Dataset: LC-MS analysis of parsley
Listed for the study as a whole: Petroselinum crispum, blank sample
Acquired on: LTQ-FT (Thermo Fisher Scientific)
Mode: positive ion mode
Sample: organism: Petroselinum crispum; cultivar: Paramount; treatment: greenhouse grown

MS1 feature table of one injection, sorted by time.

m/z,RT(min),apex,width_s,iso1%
475.1766,11.67,5.5e4,6,-
369.0571,11.70,1.3e5,7,-
185.0323,11.70,1.2e5,11,-
185.0316,11.70,1.1e5,9,-
565.1041,11.70,3.8e4,7,-
527.1479,11.73,6.8e4,16,-
736.6695,11.76,1.1e5,17,-
330.1422,11.76,1.1e5,14,-
356.4603,11.76,6.3e4,21,-
789.2912,11.76,6.1e4,16,-
368.0980,11.76,5.3e4,12,-
315.7231,11.76,4.4e4,19,-
623.2386,11.76,4.4e4,11,-
650.0127,11.79,1.2e5,24,-
613.9025,11.79,1.1e5,23,-
736.6819,11.79,8.6e4,23,-
442.0143,11.79,7.2e4,31,-
829.3743,11.79,5.7e4,11,-
334.8635,11.79,5.4e4,13,-
564.1444,11.79,5.2e4,8,-
813.2968,11.79,4.7e4,16,-
677.2961,11.79,4.6e4,10,-
604.2613,11.79,4.3e4,11,76
1227.7757,11.79,4.2e4,24,-
315.7261,11.79,3.9e4,33,-
147.0747,11.79,3.0e4,21,-
394.6504,11.79,2.9e4,14,-
442.0234,11.83,8.2e4,16,-
409.2837,11.83,8.0e4,16,-
381.0581,11.83,7.7e4,11,-
731.3514,11.83,7.4e4,12,70
356.4738,11.83,7.4e4,12,-
877.7512,11.83,7.1e4,9,-
334.8686,11.83,6.8e4,12,-
789.3130,11.83,6.5e4,8,-
756.3407,11.83,6.4e4,12,-
1004.5778,11.83,6.3e4,10,-
502.3018,11.83,6.0e4,9,-
315.7340,11.83,5.1e4,12,-
425.0250,11.83,4.8e4,11,-
